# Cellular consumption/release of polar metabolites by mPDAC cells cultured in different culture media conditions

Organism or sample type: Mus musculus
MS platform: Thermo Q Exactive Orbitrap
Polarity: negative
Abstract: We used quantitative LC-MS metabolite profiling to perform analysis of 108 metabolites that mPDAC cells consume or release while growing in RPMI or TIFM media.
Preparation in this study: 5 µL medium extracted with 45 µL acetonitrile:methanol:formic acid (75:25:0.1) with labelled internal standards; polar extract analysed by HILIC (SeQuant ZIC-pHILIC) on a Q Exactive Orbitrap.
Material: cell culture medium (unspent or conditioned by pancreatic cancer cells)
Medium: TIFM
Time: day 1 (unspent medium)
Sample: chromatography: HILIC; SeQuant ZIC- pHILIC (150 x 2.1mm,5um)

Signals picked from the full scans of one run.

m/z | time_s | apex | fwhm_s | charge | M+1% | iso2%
312.853 | 533 | 6.1e4 | 14 | - | - | -
216.782 | 533 | 6.0e4 | 8 | - | - | -
181.073 | 533 | 5.4e4 | 18 | - | - | -
179.020 | 533 | 4.3e4 | 7 | - | - | -
176.819 | 533 | 3.5e4 | 10 | - | - | -
261.000 | 534 | 5.2e4 | 14 | - | - | -
213.786 | 534 | 4.2e4 | 6 | - | - | -
180.928 | 534 | 3.1e4 | 5 | - | - | -
180.815 | 534 | 2.8e4 | 7 | - | - | -
331.864 | 536 | 1.2e5 | 12 | - | - | -
172.832 | 536 | 9.9e4 | 12 | - | - | -
257.821 | 536 | 8.8e4 | 5 | - | - | -
170.835 | 537 | 1.9e5 | 13 | - | - | -
174.908 | 537 | 1.6e5 | 13 | - | - | -
176.906 | 537 | 1.3e5 | 13 | - | - | -
169.836 | 537 | 1.3e5 | 13 | - | - | -
262.998 | 537 | 4.9e4 | 8 | - | - | -
334.974 | 537 | 3.3e4 | 6 | - | - | -
121.031 | 537 | 3.1e4 | 6 | - | - | -
223.070 | 537 | 3.1e4 | 10 | - | - | -
140.935 | 537 | 2.9e4 | 5 | - | - | -
236.965 | 538 | 2.6e5 | 11 | - | - | -
208.925 | 538 | 1.8e5 | 6 | - | - | -
162.844 | 538 | 6.8e4 | 12 | - | - | -
214.997 | 538 | 6.2e4 | 7 | - | - | -
159.847 | 538 | 4.4e4 | 7 | - | - | -
150.205 | 538 | 2.1e4 | 10 | - | - | -
198.081 | 539 | 1.6e5 | 14 | - | - | -
685.195 | 539 | 6.8e4 | 13 | - | - | -
329.155 | 539 | 4.3e4 | 12 | - | - | -
364.892 | 540 | 2.5e5 | 19 | 1 | 37 | 49
260.054 | 540 | 2.4e5 | 11 | - | - | -
194.053 | 540 | 2.1e5 | 16 | - | - | -
270.900 | 540 | 1.6e5 | 11 | - | - | -
219.047 | 540 | 1.1e5 | 11 | - | - | -
338.032 | 540 | 8.5e4 | 8 | - | - | -
346.881 | 540 | 6.7e4 | 17 | - | - | -
259.057 | 540 | 6.0e4 | 12 | - | - | -
166.837 | 540 | 6.0e4 | 10 | - | - | -
310.930 | 540 | 5.3e4 | 8 | - | - | -
138.876 | 540 | 3.9e4 | 7 | - | - | -
88.041 | 540 | 3.6e4 | 12 | - | - | -
161.844 | 540 | 3.5e4 | 8 | - | - | -
114.032 | 542 | 1.8e5 | 12 | - | - | -
351.060 | 542 | 1.8e5 | 10 | - | - | -
289.911 | 542 | 1.6e5 | 20 | - | - | -
167.838 | 542 | 1.2e5 | 12 | - | - | -
174.831 | 542 | 5.0e4 | 8 | - | - | -
353.057 | 542 | 4.9e4 | 6 | - | - | -
140.011 | 542 | 4.7e4 | 12 | - | - | -
194.012 | 542 | 4.3e4 | 7 | - | - | -
523.385 | 542 | 3.9e4 | 12 | - | - | -
252.069 | 543 | 1.1e5 | 13 | - | - | -
96.955 | 543 | 1.0e5 | 6 | - | - | -
164.841 | 543 | 9.5e4 | 7 | - | - | -
131.958 | 543 | 8.7e4 | 17 | - | - | -
210.923 | 543 | 7.8e4 | 11 | - | - | -
335.905 | 543 | 5.3e4 | 13 | - | - | -
152.888 | 543 | 4.9e4 | 10 | - | - | -
308.933 | 543 | 4.8e4 | 10 | - | - | -
275.100 | 543 | 4.2e4 | 6 | - | - | -
221.006 | 543 | 3.7e4 | 7 | - | - | -
208.926 | 544 | 1.7e5 | 18 | - | - | -
158.035 | 544 | 1.5e5 | 10 | - | - | -
273.103 | 544 | 1.0e5 | 19 | - | - | -
270.800 | 544 | 1.0e5 | 13 | - | - | -
865.165 | 544 | 7.6e4 | 12 | - | - | -
212.841 | 544 | 7.5e4 | 14 | - | - | -
154.882 | 544 | 7.2e4 | 15 | - | - | -
98.942 | 544 | 5.5e4 | 10 | - | - | -
668.039 | 544 | 5.3e4 | 5 | 2 | 122 | -
162.539 | 544 | 4.2e4 | 21 | - | - | -
76.960 | 544 | 4.2e4 | 12 | - | - | -
227.529 | 544 | 3.4e4 | 10 | - | - | -
132.887 | 545 | 2.3e5 | 10 | - | - | -
152.885 | 545 | 1.9e5 | 17 | - | - | -
208.928 | 545 | 1.5e5 | 18 | - | - | -
98.963 | 545 | 1.5e5 | 11 | - | - | -
390.889 | 545 | 1.4e5 | 15 | - | - | -
290.908 | 545 | 1.3e5 | 16 | - | - | -
234.933 | 545 | 1.2e5 | 8 | - | - | -
210.844 | 545 | 1.2e5 | 14 | - | - | -
136.864 | 545 | 1.1e5 | 14 | - | - | -
208.847 | 545 | 1.0e5 | 16 | - | - | -
118.953 | 545 | 9.8e4 | 19 | - | - | -
662.394 | 545 | 9.0e4 | 8 | - | - | -
129.040 | 545 | 8.3e4 | 17 | - | - | -
251.947 | 545 | 8.3e4 | 11 | - | - | -
464.144 | 545 | 8.3e4 | 11 | - | - | -
340.946 | 545 | 7.2e4 | 8 | - | - | -
157.910 | 545 | 6.6e4 | 8 | - | - | -
269.903 | 545 | 5.4e4 | 21 | - | - | -
201.115 | 545 | 5.3e4 | 11 | - | - | -
133.015 | 545 | 5.2e4 | 8 | - | - | -
380.909 | 545 | 4.4e4 | 8 | - | - | -
85.174 | 545 | 3.8e4 | 12 | - | - | -
119.948 | 545 | 3.8e4 | 13 | - | - | -
88.763 | 545 | 3.8e4 | 10 | - | - | -
74.206 | 545 | 3.7e4 | 8 | - | - | -
138.014 | 545 | 3.5e4 | 12 | - | - | -
74.226 | 545 | 3.0e4 | 14 | - | - | -
336.901 | 546 | 2.0e5 | 14 | - | - | -
276.934 | 546 | 1.7e5 | 13 | - | - | -
246.059 | 546 | 1.2e5 | 14 | - | - | -
121.984 | 546 | 9.8e4 | 15 | - | - | -
334.916 | 546 | 8.4e4 | 8 | - | - | -
391.889 | 546 | 7.2e4 | 10 | - | - | -
188.431 | 546 | 5.9e4 | 7 | - | - | -
301.905 | 546 | 5.7e4 | 18 | - | - | -
155.913 | 546 | 5.7e4 | 10 | - | - | -
256.744 | 546 | 5.5e4 | 18 | - | - | -
586.756 | 546 | 5.1e4 | 13 | - | - | -
192.245 | 546 | 4.7e4 | 26 | - | - | -
85.194 | 546 | 4.7e4 | 14 | - | - | -
206.201 | 546 | 4.6e4 | 11 | - | - | -
136.087 | 546 | 4.6e4 | 26 | - | - | -
384.520 | 546 | 4.4e4 | 18 | - | - | -
193.817 | 546 | 4.4e4 | 12 | - | - | -
85.251 | 546 | 4.3e4 | 17 | - | - | -
312.353 | 546 | 4.0e4 | 12 | - | - | -
193.542 | 546 | 3.6e4 | 12 | - | - | -
150.888 | 548 | 1.9e5 | 14 | - | - | -
254.941 | 548 | 1.6e5 | 8 | - | - | -
266.806 | 548 | 1.4e5 | 7 | - | - | -
434.896 | 548 | 7.9e4 | 6 | - | - | -
392.886 | 548 | 7.6e4 | 13 | - | - | -
253.944 | 548 | 7.4e4 | 6 | - | - | -
257.927 | 548 | 7.3e4 | 11 | - | - | -
216.296 | 548 | 5.5e4 | 23 | - | - | -
174.956 | 548 | 5.2e4 | 7 | - | - | -
159.067 | 548 | 5.1e4 | 16 | - | - | -
197.527 | 548 | 4.8e4 | 23 | - | - | -
158.589 | 548 | 4.2e4 | 23 | - | - | -
464.125 | 548 | 4.1e4 | 8 | - | - | -
81.553 | 548 | 3.7e4 | 30 | - | - | -
70.947 | 549 | 2.3e5 | 8 | - | - | -
258.923 | 549 | 2.2e5 | 10 | - | - | -
76.971 | 549 | 2.1e5 | 6 | - | - | -
119.987 | 549 | 1.8e5 | 14 | - | - | -
159.478 | 549 | 1.3e5 | 8 | - | - | -
637.901 | 549 | 1.2e5 | 12 | - | - | -
74.962 | 549 | 1.0e5 | 11 | - | - | -
316.905 | 549 | 9.8e4 | 8 | - | - | -
753.664 | 549 | 7.3e4 | 23 | - | - | -
197.960 | 549 | 7.3e4 | 16 | - | - | -
350.359 | 549 | 7.1e4 | 15 | - | - | -
92.470 | 549 | 6.6e4 | 18 | - | - | -
271.341 | 549 | 6.2e4 | 7 | - | - | -
469.739 | 549 | 5.8e4 | 13 | - | - | -
259.922 | 549 | 5.7e4 | 12 | - | - | -
145.052 | 549 | 5.6e4 | 15 | - | - | -
287.175 | 549 | 5.2e4 | 19 | - | - | -
109.795 | 549 | 4.7e4 | 23 | - | - | -
74.218 | 549 | 4.5e4 | 11 | - | - | -
125.903 | 549 | 4.2e4 | 19 | - | - | -
80.141 | 549 | 3.9e4 | 15 | - | - | -
78.090 | 549 | 3.3e4 | 12 | - | - | -
160.843 | 550 | 1.7e5 | 17 | - | - | -
74.941 | 550 | 1.6e5 | 7 | - | - | -
162.840 | 550 | 1.3e5 | 18 | - | - | -
121.034 | 550 | 8.1e4 | 12 | - | - | -
159.421 | 550 | 7.6e4 | 19 | - | - | -
232.614 | 550 | 5.2e4 | 21 | - | - | -
506.356 | 550 | 5.2e4 | 15 | - | - | -
176.458 | 550 | 5.0e4 | 11 | - | - | -
360.120 | 550 | 4.6e4 | 15 | - | - | -
133.802 | 550 | 4.6e4 | 12 | - | - | -
221.008 | 550 | 4.4e4 | 26 | - | - | -
166.958 | 550 | 4.2e4 | 8 | - | - | -
541.269 | 550 | 4.2e4 | 20 | - | - | -
146.692 | 550 | 4.0e4 | 31 | - | - | -
74.214 | 550 | 3.8e4 | 17 | - | - | -
169.819 | 550 | 3.7e4 | 17 | - | - | -
74.229 | 550 | 3.4e4 | 7 | - | - | -
72.391 | 550 | 3.3e4 | 11 | - | - | -
268.803 | 551 | 1.2e5 | 14 | - | - | -
865.181 | 551 | 8.9e4 | 18 | - | - | -
523.371 | 551 | 6.4e4 | 27 | - | - | -
95.034 | 551 | 6.4e4 | 17 | - | - | -
250.852 | 551 | 6.0e4 | 15 | - | - | -
662.383 | 551 | 5.4e4 | 8 | - | - | -
152.924 | 551 | 5.3e4 | 19 | - | - | -
464.184 | 551 | 5.2e4 | 15 | - | - | -
137.893 | 551 | 5.1e4 | 25 | - | - | -
165.601 | 551 | 4.6e4 | 28 | - | - | -
245.159 | 551 | 4.5e4 | 30 | - | - | -
211.733 | 551 | 4.3e4 | 36 | - | - | -
117.436 | 551 | 4.1e4 | 17 | - | - | -
73.602 | 551 | 3.8e4 | 21 | - | - | -
79.106 | 551 | 3.6e4 | 19 | - | - | -
74.196 | 551 | 3.4e4 | 10 | - | - | -
325.029 | 552 | 1.1e5 | 7 | - | - | -
132.901 | 552 | 8.4e4 | 18 | - | - | -
294.400 | 552 | 6.5e4 | 21 | - | - | -
173.091 | 552 | 6.1e4 | 19 | - | - | -
168.752 | 552 | 5.8e4 | 17 | - | - | -
138.020 | 552 | 5.7e4 | 24 | - | - | -
88.005 | 552 | 5.6e4 | 32 | - | - | -
184.704 | 552 | 5.4e4 | 14 | - | - | -
411.494 | 552 | 4.9e4 | 21 | - | - | -
149.316 | 552 | 4.8e4 | 26 | - | - | -
89.206 | 552 | 4.7e4 | 21 | - | - | -
81.197 | 552 | 4.4e4 | 18 | - | - | -
85.199 | 552 | 3.8e4 | 20 | - | - | -
85.194 | 552 | 3.5e4 | 15 | - | - | -
74.531 | 552 | 3.4e4 | 10 | - | - | -
134.866 | 554 | 2.1e5 | 26 | - | - | -
252.102 | 554 | 1.6e5 | 5 | - | - | -
282.036 | 554 | 1.4e5 | 7 | - | - | -
150.891 | 554 | 1.4e5 | 24 | - | - | -
159.481 | 554 | 1.4e5 | 30 | - | - | -
220.015 | 554 | 1.4e5 | 12 | - | - | -
222.049 | 554 | 1.2e5 | 14 | - | - | -
85.013 | 554 | 1.0e5 | 20 | - | - | -
166.027 | 554 | 9.8e4 | 19 | - | - | -
396.987 | 554 | 8.5e4 | 9 | - | - | -
159.538 | 554 | 7.5e4 | 27 | - | - | -
350.364 | 554 | 6.3e4 | 22 | - | - | -
128.692 | 554 | 6.0e4 | 21 | - | - | -
159.422 | 554 | 5.7e4 | 7 | - | - | -
237.872 | 554 | 5.0e4 | 18 | - | - | -
182.076 | 554 | 3.9e4 | 8 | - | - | -
71.795 | 554 | 3.8e4 | 23 | - | - | -
135.069 | 555 | 2.3e5 | 17 | - | - | -
170.835 | 555 | 2.0e5 | 9 | - | - | -
423.937 | 555 | 1.6e5 | 23 | - | - | -
168.838 | 555 | 1.5e5 | 11 | - | - | -
172.832 | 555 | 1.4e5 | 12 | - | - | -
135.896 | 555 | 1.2e5 | 23 | - | - | -
201.804 | 555 | 8.5e4 | 8 | - | - | -
171.833 | 555 | 7.5e4 | 7 | - | - | -
188.417 | 555 | 6.7e4 | 30 | - | - | -
469.732 | 555 | 5.2e4 | 9 | - | - | -
119.313 | 555 | 5.1e4 | 25 | - | - | -
271.321 | 555 | 4.6e4 | 28 | - | - | -
174.830 | 555 | 3.9e4 | 11 | - | - | -
258.984 | 556 | 1.8e5 | 12 | - | - | -
395.100 | 556 | 1.7e5 | 14 | - | - | -
423.932 | 556 | 1.1e5 | 12 | - | - | -
71.014 | 556 | 9.0e4 | 5 | - | - | -
401.119 | 556 | 4.5e4 | 13 | - | - | -
294.404 | 556 | 3.9e4 | 9 | - | - | -
260.982 | 557 | 1.9e5 | 12 | - | - | -
215.007 | 557 | 9.1e4 | 15 | - | - | -
823.960 | 557 | 3.9e4 | 12 | - | - | -
138.016 | 557 | 3.6e4 | 11 | - | - | -
74.844 | 557 | 2.6e4 | 55 | - | - | -
215.021 | 558 | 1.6e5 | 14 | - | - | -
94.978 | 558 | 9.0e4 | 5 | - | - | -
118.042 | 558 | 7.9e4 | 6 | - | - | -
237.016 | 558 | 5.1e4 | 12 | - | - | -
141.648 | 558 | 2.4e4 | 9 | - | - | -
94.782 | 558 | 2.1e4 | 8 | - | - | -
257.821 | 559 | 1.1e5 | 7 | - | - | -
255.824 | 559 | 8.2e4 | 8 | - | - | -
218.043 | 559 | 3.9e4 | 8 | - | - | -
154.089 | 559 | 2.2e4 | 9 | - | - | -
215.065 | 561 | 1.4e5 | 7 | - | - | -
295.009 | 561 | 1.1e5 | 13 | - | - | -
215.002 | 561 | 7.8e4 | 18 | - | - | -
176.011 | 561 | 7.1e4 | 5 | - | - | -
94.990 | 561 | 6.0e4 | 11 | - | - | -
397.096 | 561 | 5.4e4 | 12 | - | - | -
197.960 | 561 | 3.9e4 | 20 | - | - | -
135.046 | 561 | 3.7e4 | 25 | - | - | -
94.971 | 561 | 3.2e4 | 14 | - | - | -
142.997 | 561 | 2.7e4 | 8 | - | - | -
74.025 | 562 | 2.0e5 | 9 | - | - | -
182.086 | 562 | 1.3e5 | 18 | - | - | -
212.023 | 562 | 6.8e4 | 7 | - | - | -
214.076 | 562 | 4.6e4 | 15 | - | - | -
403.085 | 562 | 3.5e4 | 11 | - | - | -
115.965 | 562 | 2.8e4 | 7 | - | - | -
143.073 | 562 | 2.7e4 | 11 | - | - | -
91.031 | 562 | 2.5e4 | 14 | - | - | -
77.970 | 562 | 2.5e4 | 9 | - | - | -
98.802 | 562 | 2.4e4 | 8 | - | - | -
153.018 | 562 | 2.1e4 | 6 | - | - | -
174.956 | 563 | 3.3e4 | 6 | - | - | -
94.968 | 563 | 2.5e4 | 12 | - | - | -
118.042 | 564 | 1.6e5 | 7 | - | - | -
304.137 | 564 | 1.2e5 | 16 | - | - | -
190.041 | 564 | 7.8e4 | 9 | - | - | -
309.134 | 564 | 4.6e4 | 7 | - | - | -
294.071 | 564 | 3.5e4 | 18 | - | - | -
250.849 | 564 | 3.0e4 | 8 | - | - | -
135.032 | 565 | 8.7e4 | 83 | - | - | -
217.022 | 565 | 7.8e4 | 7 | - | - | -
284.065 | 565 | 7.4e4 | 33 | - | - | -
302.130 | 565 | 7.1e4 | 19 | - | - | -
166.995 | 565 | 4.1e4 | 29 | - | - | -
328.030 | 565 | 3.7e4 | 11 | - | - | -
294.399 | 565 | 3.2e4 | 9 | - | - | -
586.757 | 565 | 3.2e4 | 15 | - | - | -
121.030 | 565 | 2.6e4 | 6 | - | - | -
242.069 | 567 | 9.6e4 | 12 | - | - | -
188.022 | 567 | 9.0e4 | 16 | - | - | -
94.972 | 567 | 6.6e4 | 20 | - | - | -
159.080 | 567 | 6.0e4 | 16 | - | - | -
115.005 | 567 | 5.6e4 | 16 | - | - | -
155.060 | 567 | 5.4e4 | 15 | - | - | -
334.981 | 567 | 4.4e4 | 8 | - | - | -
306.103 | 567 | 4.1e4 | 18 | - | - | -
130.088 | 567 | 3.5e4 | 38 | - | - | -
217.003 | 567 | 3.5e4 | 13 | - | - | -
307.116 | 567 | 3.5e4 | 9 | - | - | -
190.020 | 567 | 2.5e4 | 9 | - | - | -
88.037 | 568 | 6.4e4 | 11 | - | - | -
423.970 | 568 | 5.9e4 | 6 | - | - | -
242.082 | 568 | 4.4e4 | 11 | - | - | -
360.072 | 568 | 3.1e4 | 7 | - | - | -
199.002 | 568 | 3.1e4 | 26 | - | - | -
346.169 | 568 | 2.8e4 | 8 | - | - | -
553.738 | 568 | 2.7e4 | 8 | - | - | -
197.024 | 569 | 1.7e5 | 11 | - | - | -
130.058 | 569 | 1.4e5 | 8 | - | - | -
292.075 | 569 | 1.1e5 | 14 | - | - | -
96.985 | 569 | 1.1e5 | 13 | - | - | -
168.037 | 569 | 6.0e4 | 11 | - | - | -
388.171 | 569 | 2.9e4 | 7 | - | - | -
134.037 | 570 | 7.7e4 | 13 | - | - | -
436.163 | 570 | 5.2e4 | 12 | - | - | -
523.383 | 570 | 3.8e4 | 7 | - | - | -
130.076 | 570 | 3.4e4 | 12 | - | - | -
187.063 | 570 | 3.1e4 | 24 | - | - | -
130.047 | 570 | 3.0e4 | 9 | - | - | -
166.040 | 571 | 1.6e5 | 12 | - | - | -
206.040 | 571 | 4.1e4 | 11 | - | - | -
282.094 | 571 | 4.0e4 | 7 | - | - | -
197.097 | 571 | 3.5e4 | 11 | - | - | -
108.137 | 571 | 2.3e4 | 20 | - | - | -
160.555 | 571 | 2.0e4 | 7 | - | - | -
144.749 | 571 | 2.0e4 | 6 | - | - | -
256.098 | 572 | 1.0e5 | 13 | - | - | -
125.002 | 572 | 8.2e4 | 11 | - | - | -
214.046 | 572 | 6.8e4 | 11 | - | - | -
230.022 | 572 | 6.1e4 | 9 | - | - | -
289.052 | 572 | 5.6e4 | 19 | - | - | -
226.050 | 572 | 5.5e4 | 15 | - | - | -
649.310 | 572 | 4.0e4 | 6 | - | - | -
294.402 | 572 | 4.0e4 | 5 | - | - | -
174.018 | 572 | 3.6e4 | 14 | - | - | -
698.308 | 572 | 3.5e4 | 11 | - | - | -
436.952 | 572 | 3.0e4 | 9 | - | - | -
312.354 | 572 | 2.4e4 | 29 | - | - | -
99.418 | 572 | 2.2e4 | 26 | - | - | -
149.318 | 572 | 1.9e4 | 12 | - | - | -
261.134 | 574 | 2.0e5 | 11 | - | - | -
387.168 | 574 | 1.9e5 | 11 | - | - | -
88.044 | 574 | 1.3e5 | 9 | - | - | -
392.204 | 574 | 1.3e5 | 11 | - | - | -
88.038 | 574 | 1.2e5 | 7 | - | - | -
326.125 | 574 | 7.8e4 | 13 | - | - | -
243.057 | 574 | 6.8e4 | 15 | - | - | -
297.111 | 574 | 6.7e4 | 12 | - | - | -
89.038 | 574 | 6.3e4 | 11 | - | - | -
469.117 | 574 | 6.1e4 | 13 | - | - | -
654.346 | 574 | 5.8e4 | 7 | - | - | -
523.274 | 574 | 4.9e4 | 7 | - | - | -
464.098 | 574 | 3.1e4 | 15 | - | - | -
192.038 | 574 | 3.1e4 | 25 | - | - | -
131.860 | 574 | 2.9e4 | 7 | - | - | -
154.089 | 574 | 2.4e4 | 9 | - | - | -
401.119 | 574 | 2.2e4 | 9 | - | - | -
88.767 | 574 | 2.1e4 | 9 | - | - | -
102.876 | 574 | 2.1e4 | 18 | - | - | -
90.031 | 574 | 2.0e4 | 7 | - | - | -
152.045 | 575 | 1.9e5 | 15 | - | - | -
372.133 | 575 | 1.6e5 | 20 | - | - | -
268.098 | 575 | 1.1e5 | 12 | - | - | -
139.986 | 575 | 6.7e4 | 14 | - | - | -
379.149 | 575 | 5.5e4 | 18 | - | - | -
545.256 | 575 | 5.4e4 | 9 | - | - | -
88.032 | 575 | 4.3e4 | 12 | - | - | -
184.074 | 575 | 4.0e4 | 26 | - | - | -
159.420 | 575 | 3.9e4 | 11 | - | - | -
753.665 | 575 | 3.5e4 | 14 | - | - | -
344.130 | 575 | 3.3e4 | 25 | - | - | -
287.175 | 575 | 3.0e4 | 33 | - | - | -
506.357 | 575 | 2.7e4 | 7 | - | - | -
105.986 | 575 | 2.5e4 | 40 | - | - | -
113.227 | 575 | 2.1e4 | 21 | - | - | -
171.068 | 575 | 1.9e4 | 13 | - | - | -
131.060 | 576 | 1.5e5 | 14 | - | - | -
316.148 | 576 | 1.5e5 | 12 | - | - | -
130.058 | 576 | 1.3e5 | 12 | - | - | -
88.045 | 576 | 9.2e4 | 6 | - | - | -
276.105 | 576 | 7.7e4 | 13 | - | - | -
88.049 | 576 | 5.1e4 | 5 | - | - | -
88.051 | 576 | 5.0e4 | 7 | - | - | -
225.063 | 576 | 4.5e4 | 27 | - | - | -
188.420 | 576 | 4.1e4 | 7 | - | - | -
676.329 | 576 | 4.1e4 | 9 | - | - | -
572.269 | 576 | 4.0e4 | 8 | - | - | -
115.989 | 576 | 2.3e4 | 11 | - | - | -
82.636 | 576 | 2.3e4 | 15 | - | - | -
74.223 | 576 | 2.2e4 | 13 | - | - | -
98.825 | 576 | 2.2e4 | 12 | - | - | -
283.116 | 577 | 2.4e5 | 15 | 1 | 9 | -
88.033 | 577 | 5.1e4 | 12 | - | - | -
